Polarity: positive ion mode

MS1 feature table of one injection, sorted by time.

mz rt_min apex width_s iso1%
168.025 0.31 8.6e3 2 -
300.076 0.31 7.9e3 2 -
341.103 0.31 7.7e3 2 -
159.560 0.31 6.5e3 2 -
152.035 0.31 5.9e3 2 -
239.035 0.31 5.6e3 1 -
153.032 0.31 4.9e3 2 -
82.537 0.31 3.8e3 2 -
109.075 0.31 1.1e4 2 -
216.950 0.31 9.3e3 2 -
126.101 0.31 9.0e3 2 -
73.531 0.31 6.3e3 2 -
147.112 0.32 3.9e4 1 -
84.080 0.32 1.6e4 1 -
317.052 0.32 5.1e3 2 -
185.113 0.32 3.9e3 2 -
191.077 0.32 3.7e4 2 -
420.971 0.32 2.5e4 1 -
556.946 0.32 1.1e4 1 -
424.896 0.32 5.6e3 2 -
188.176 0.32 5.1e3 3 -
139.914 0.32 4.2e3 1 -
343.028 0.33 3.7e4 1 -
336.845 0.33 3.7e4 1 -
374.976 0.33 3.6e4 2 -
578.941 0.33 2.7e4 1 -
594.915 0.33 2.1e4 1 -
510.953 0.33 1.8e4 1 -
174.938 0.33 1.7e4 2 -
562.964 0.33 1.6e4 1 -
456.846 0.33 1.6e4 1 -
291.014 0.33 1.4e4 1 -
472.821 0.33 1.3e4 2 -
440.871 0.33 1.2e4 1 -
436.946 0.33 8.2e3 1 -
360.999 0.33 8.0e3 1 -
524.836 0.33 7.7e3 1 47
189.159 0.33 7.5e3 1 -
376.975 0.33 7.3e3 2 -
608.798 0.33 6.9e3 1 -
388.855 0.33 6.7e3 1 -
646.929 0.33 6.2e3 1 -
592.824 0.33 6.1e3 1 -
209.049 0.33 5.9e3 1 -
200.040 0.33 5.8e3 1 -
662.905 0.33 5.6e3 2 -
508.863 0.33 5.2e3 1 -
730.887 0.33 4.3e3 1 -
624.931 0.33 4.0e3 1 -
342.862 0.33 3.5e4 1 -
231.988 0.33 3.5e4 2 -
442.798 0.33 3.2e4 1 -
546.827 0.33 3.1e4 1 -
578.775 0.33 3.0e4 1 -
630.789 0.33 3.0e4 1 -
358.836 0.33 3.0e4 1 -
216.014 0.33 2.7e4 1 -
124.922 0.33 2.3e4 1 -
292.846 0.33 2.2e4 1 -
714.753 0.33 2.2e4 1 -
428.822 0.33 2.1e4 1 -
526.760 0.33 2.1e4 1 -
480.839 0.33 1.9e4 1 -
614.815 0.33 1.8e4 1 -
412.850 0.33 1.8e4 1 -
698.778 0.33 1.8e4 1 -
782.742 0.33 1.7e4 1 -
662.737 0.33 1.6e4 1 -
730.727 0.33 1.5e4 1 -
326.887 0.33 1.3e4 1 -
219.083 0.33 1.2e4 2 -
530.853 0.33 1.1e4 1 -
378.901 0.33 1.0e4 1 -
444.798 0.33 9.9e3 1 -
580.770 0.33 9.9e3 1 -
360.834 0.33 7.7e3 1 -
106.950 0.33 7.4e3 2 -
367.963 0.33 6.4e3 1 -
284.137 0.33 4.2e3 2 -
151.950 0.34 3.1e4 1 -
197.101 0.34 5.3e3 2 -
212.852 0.34 3.3e4 1 -
196.877 0.34 3.0e4 1 -
203.932 0.34 2.7e4 2 -
213.075 0.34 1.5e4 2 -
180.904 0.34 8.8e3 1 -
217.937 0.34 8.0e3 1 -
300.970 0.34 4.2e3 2 -
185.959 0.35 3.6e4 2 -
366.905 0.35 3.1e4 1 -
380.910 0.35 7.2e3 1 -
157.108 0.35 4.0e3 2 -
206.055 0.35 3.2e4 2 -
479.956 0.35 3.0e4 1 -
156.076 0.35 2.9e4 2 -
511.908 0.35 2.7e4 1 -
158.091 0.35 2.5e4 1 -
169.985 0.35 2.4e4 2 -
110.071 0.35 2.2e4 2 -
399.147 0.35 2.2e4 1 21
642.930 0.35 1.9e4 1 -
137.071 0.35 1.9e4 2 -
290.145 0.35 1.6e4 1 -
369.026 0.35 1.2e4 1 -
626.955 0.35 1.0e4 1 -
513.904 0.35 9.4e3 1 -
333.185 0.35 8.2e3 1 -
334.956 0.35 8.1e3 1 -
189.133 0.35 8.1e3 1 -
162.954 0.35 7.8e3 2 -
398.033 0.35 7.3e3 2 -
660.903 0.35 6.7e3 1 -
250.093 0.35 6.1e3 1 -
353.053 0.35 6.0e3 1 -
481.953 0.35 5.8e3 1 -
374.098 0.35 5.7e3 1 -
391.195 0.35 5.2e3 3 -
483.945 0.35 4.5e3 2 -
329.087 0.35 3.8e3 2 -
414.003 0.36 2.8e4 1 -
435.992 0.36 2.7e4 1 -
539.027 0.36 2.0e4 1 -
811.042 0.36 1.9e4 1 -
246.090 0.36 1.6e4 4 -
457.974 0.36 1.6e4 1 -
430.009 0.36 1.4e4 2 -
420.017 0.36 1.3e4 1 -
124.999 0.36 1.0e4 1 -
288.985 0.36 8.5e3 2 -
382.099 0.36 8.3e3 1 -
442.005 0.36 8.1e3 1 -
163.974 0.36 7.5e3 2 -
467.969 0.36 7.4e3 2 -
445.990 0.36 5.9e3 2 -
320.976 0.36 5.9e3 3 -
489.921 0.36 5.9e3 1 -
304.163 0.36 5.8e3 4 -
437.987 0.36 5.7e3 2 -
103.038 0.36 5.2e3 2 -
636.916 0.36 5.1e3 1 -
405.202 0.36 5.1e3 1 -
304.996 0.36 4.0e3 3 -
126.022 0.36 3.7e4 2 -
159.076 0.36 3.0e4 1 -
84.044 0.36 3.0e4 2 -
511.101 0.36 2.6e4 2 16
283.020 0.36 1.9e4 3 -
298.994 0.36 1.9e4 2 -
284.081 0.36 1.8e4 2 -
102.054 0.36 1.3e4 1 -
386.962 0.36 8.3e3 2 -
276.157 0.36 6.7e3 3 -
402.966 0.36 4.0e3 2 -
549.052 0.36 3.8e3 2 -
365.107 0.37 3.1e4 2 -
344.087 0.37 1.4e4 2 -
255.065 0.37 1.2e4 1 -
340.021 0.37 1.1e4 2 -
334.037 0.37 8.6e3 2 -
219.047 0.37 8.2e3 1 -
409.000 0.37 6.7e3 1 -
730.239 0.37 5.8e3 3 -
359.923 0.37 4.9e3 5 -
446.900 0.37 4.7e3 2 -
293.018 0.37 4.5e3 3 -
322.037 0.37 4.5e3 2 -
433.208 0.37 4.1e3 2 -
114.065 0.37 1.8e4 2 -
292.104 0.37 7.1e3 2 -
730.249 0.37 6.1e3 2 -
129.064 0.37 6.0e3 2 -
746.219 0.37 6.0e3 2 -
80.972 0.37 4.2e3 3 -
419.864 0.37 4.2e3 3 -
527.162 0.38 4.0e4 2 15
287.246 0.38 2.9e4 2 -
256.017 0.38 1.0e4 3 -
332.096 0.38 8.6e3 1 -
138.055 0.38 6.4e3 2 -
353.993 0.38 4.5e3 2 -
584.162 0.38 4.4e3 2 -
228.978 0.38 3.9e4 2 4
264.118 0.38 2.1e4 3 -
705.191 0.38 1.5e4 2 20
689.216 0.38 1.2e4 2 -
244.082 0.38 1.1e4 2 -
326.955 0.38 1.0e4 2 -
102.090 0.38 8.2e3 1 -
213.001 0.38 7.1e3 2 -
123.054 0.38 6.2e3 2 -
369.253 0.38 6.0e3 2 -
311.968 0.38 4.3e3 4 -
317.196 0.38 4.1e3 2 -
247.044 0.39 3.0e4 3 -
362.015 0.39 1.5e4 2 -
403.086 0.39 1.3e4 2 -
363.190 0.39 1.3e4 2 -
263.015 0.39 1.2e4 6 -
346.041 0.39 1.1e4 2 -
177.006 0.39 8.4e3 10 -
274.093 0.39 8.0e3 2 -
415.050 0.39 7.4e3 2 -
329.197 0.39 6.3e3 2 27
409.009 0.39 6.0e3 2 -
370.055 0.39 5.8e3 2 -
374.214 0.39 5.7e3 3 -
127.032 0.39 5.0e3 2 -
867.249 0.39 5.0e3 1 -
360.225 0.39 4.8e3 1 -
174.111 0.39 4.4e3 1 -
136.062 0.40 3.3e4 2 -
188.127 0.40 2.6e4 1 -
238.039 0.40 2.1e4 2 7
371.059 0.40 1.9e4 2 13
112.050 0.40 1.4e4 2 -
330.061 0.40 9.5e3 2 -
361.187 0.40 8.8e3 3 -
152.056 0.40 8.5e3 2 -
364.065 0.40 7.9e3 2 -
375.224 0.40 7.6e3 2 22
314.085 0.40 7.2e3 2 -
347.029 0.40 7.2e3 2 -
386.030 0.40 6.8e3 2 -
272.173 0.40 6.7e3 2 -
363.003 0.40 6.6e3 2 -
187.109 0.40 5.8e3 2 -
178.088 0.40 5.7e3 1 -
327.065 0.40 5.6e3 2 -
88.021 0.40 5.5e3 2 -
416.228 0.40 5.2e3 1 -
286.151 0.40 5.0e3 1 -
139.085 0.40 4.3e3 1 -
347.228 0.40 4.2e3 1 -
386.238 0.40 4.0e3 1 -
385.129 0.40 3.9e3 2 -
325.051 0.40 3.9e3 2 -
125.069 0.40 3.8e3 2 -
166.084 0.40 7.4e3 2 -
389.241 0.40 6.5e3 1 -
172.132 0.40 5.9e3 2 -
234.908 0.40 5.6e3 3 -
204.380 0.41 3.3e4 2 -
146.026 0.41 2.0e4 2 -
145.049 0.41 1.8e4 2 -
192.031 0.41 1.4e4 2 -
405.210 0.41 9.1e3 3 -
197.172 0.41 5.8e3 3 -
207.986 0.41 5.0e3 10 -
223.965 0.41 4.7e3 4 -
173.091 0.41 4.1e3 2 -
193.930 0.41 1.1e4 9 10
275.936 0.41 7.2e3 3 -
261.948 0.41 6.0e3 8 -
179.990 0.42 5.4e3 7 -
136.930 0.42 3.1e4 9 -
203.052 0.42 2.3e4 5 -
161.979 0.42 1.0e4 8 -
297.991 0.42 4.8e3 5 -
344.034 0.43 4.7e3 5 -
204.995 0.43 1.6e4 9 -
296.066 0.43 8.9e3 4 10
163.969 0.43 6.2e3 8 -
229.152 0.43 4.8e3 5 -
130.525 0.43 4.5e3 8 -
189.017 0.43 4.0e3 7 -
236.073 0.44 1.4e4 4 -
139.531 0.44 5.0e3 8 -
279.092 0.44 5.2e3 4 -
223.962 0.45 4.9e3 3 -
218.151 0.46 5.4e3 10 -
218.983 0.46 1.4e4 8 -
646.042 0.46 8.2e3 6 23
195.968 0.47 2.3e4 9 -
270.952 0.47 9.4e3 6 -
112.006 0.47 5.7e3 7 -
172.975 0.48 5.8e3 6 -
232.013 0.48 4.2e3 4 -
223.005 0.49 4.7e3 7 -
123.039 0.49 4.7e3 7 -
156.040 0.50 6.3e3 7 11
128.950 0.52 1.6e4 8 -
192.032 0.52 1.3e4 2 -
316.054 0.52 3.8e4 1 -
141.000 0.52 1.8e4 3 -
77.038 0.52 1.3e4 1 -
88.021 0.52 1.2e4 1 -
167.012 0.53 5.9e3 7 -
202.038 0.53 7.0e3 2 -
136.062 0.54 2.4e4 2 -
196.986 0.54 9.6e3 2 -
327.062 0.54 9.3e3 3 -
189.073 0.54 6.7e3 1 -
186.112 0.54 3.3e4 2 -
112.050 0.54 1.9e4 2 -
349.071 0.54 1.6e4 2 -
324.057 0.54 9.1e3 2 -
371.112 0.54 8.8e3 1 -
254.001 0.54 7.9e3 3 -
515.145 0.54 6.5e3 2 19
361.182 0.54 5.5e3 2 -
368.989 0.54 5.1e3 2 -
346.038 0.54 4.8e3 2 -
370.052 0.54 4.2e3 2 -
362.011 0.54 3.9e3 2 -
364.064 0.55 3.4e4 2 -
124.039 0.55 2.4e4 1 -
278.054 0.55 9.9e3 1 -
646.034 0.55 6.7e3 5 21
249.046 0.55 6.3e3 4 27
192.159 0.55 6.2e3 2 -
223.008 0.55 4.5e3 3 -
152.002 0.55 3.4e4 3 6
226.961 0.55 3.4e4 3 -
110.975 0.55 2.8e4 3 -
170.012 0.55 2.8e4 3 4
128.986 0.55 2.1e4 2 -
309.049 0.55 2.0e4 3 -
203.042 0.55 1.8e4 2 -
173.011 0.55 8.9e3 2 -
154.034 0.55 8.8e3 3 -
260.043 0.55 7.3e3 3 -
166.087 0.55 7.2e3 2 -
146.997 0.55 4.6e3 3 -
293.072 0.55 4.5e3 2 -
185.029 0.55 4.3e3 2 -
113.963 0.56 3.4e4 157 6
119.018 0.56 2.0e4 2 -
267.983 0.56 5.5e3 3 -
297.015 0.56 5.0e3 2 -
180.542 0.56 4.8e3 3 -
191.980 0.56 4.7e3 3 -
204.380 0.56 3.3e4 2 -
188.022 0.56 2.3e4 3 -
145.048 0.56 1.6e4 2 -
144.101 0.56 6.3e3 3 -
377.024 0.56 4.8e3 3 -
346.997 0.57 1.9e4 3 -
393.002 0.57 6.9e3 3 -
139.018 0.57 5.2e3 6 -
354.938 0.57 4.3e3 3 -
365.008 0.57 4.3e3 3 -
96.044 0.57 1.1e4 2 -
302.970 0.57 8.1e3 4 -
158.504 0.57 5.0e3 4 -
183.006 0.57 4.3e3 3 21
167.510 0.57 4.0e3 3 -
150.059 0.58 3.7e4 3 6
135.028 0.58 4.0e3 3 -
313.051 0.59 1.0e4 3 -
324.047 0.59 8.8e3 3 -
265.023 0.59 3.6e4 5 9
439.007 0.59 4.0e3 3 19
300.008 0.60 1.0e4 2 -
156.020 0.60 1.0e4 2 17
401.060 0.60 6.0e3 3 -
323.029 0.60 5.0e3 2 -
283.034 0.60 4.7e3 3 -
216.017 0.60 4.6e3 3 -
110.034 0.60 3.5e4 2 -
193.003 0.60 2.6e4 3 -
205.021 0.60 2.3e4 3 -
357.037 0.60 2.0e4 2 25
409.001 0.60 1.7e4 2 13
311.031 0.60 1.7e4 2 13
374.026 0.60 1.7e4 2 17
295.063 0.60 9.8e3 3 -
120.020 0.60 9.1e3 3 -
108.513 0.60 7.8e3 3 -
288.028 0.60 6.1e3 2 -
247.138 0.60 5.2e3 2 -
94.040 0.60 4.8e3 3 -
272.967 0.61 2.3e4 3 -
237.989 0.61 1.8e4 3 -
117.517 0.61 1.0e4 3 -
292.000 0.61 4.5e3 2 28
499.028 0.61 9.4e3 3 -
87.999 0.61 4.0e3 3 -
249.152 0.62 9.2e3 3 -
362.992 0.62 4.2e3 3 -
347.022 0.63 1.1e4 4 -
453.019 0.63 4.0e3 4 -
229.152 0.64 1.2e4 3 15
404.017 0.64 1.1e4 4 15
258.946 0.64 6.4e3 6 -
213.015 0.64 6.3e3 4 -
422.024 0.64 5.5e3 4 -
112.005 0.64 3.9e3 4 -
128.951 0.65 1.7e4 313 -
202.514 0.65 5.9e3 3 -
182.985 0.65 4.1e3 12 -
218.980 0.66 4.5e3 6 -
282.119 0.67 1.1e4 3 16
150.077 0.67 4.0e3 3 -
405.209 0.68 8.3e3 3 22
130.050 0.68 2.3e4 4 -
288.962 0.68 4.9e3 4 -
258.031 0.68 4.4e3 3 -
167.997 0.68 3.8e3 3 -
154.041 0.69 1.7e4 3 -
232.013 0.69 8.0e3 3 -
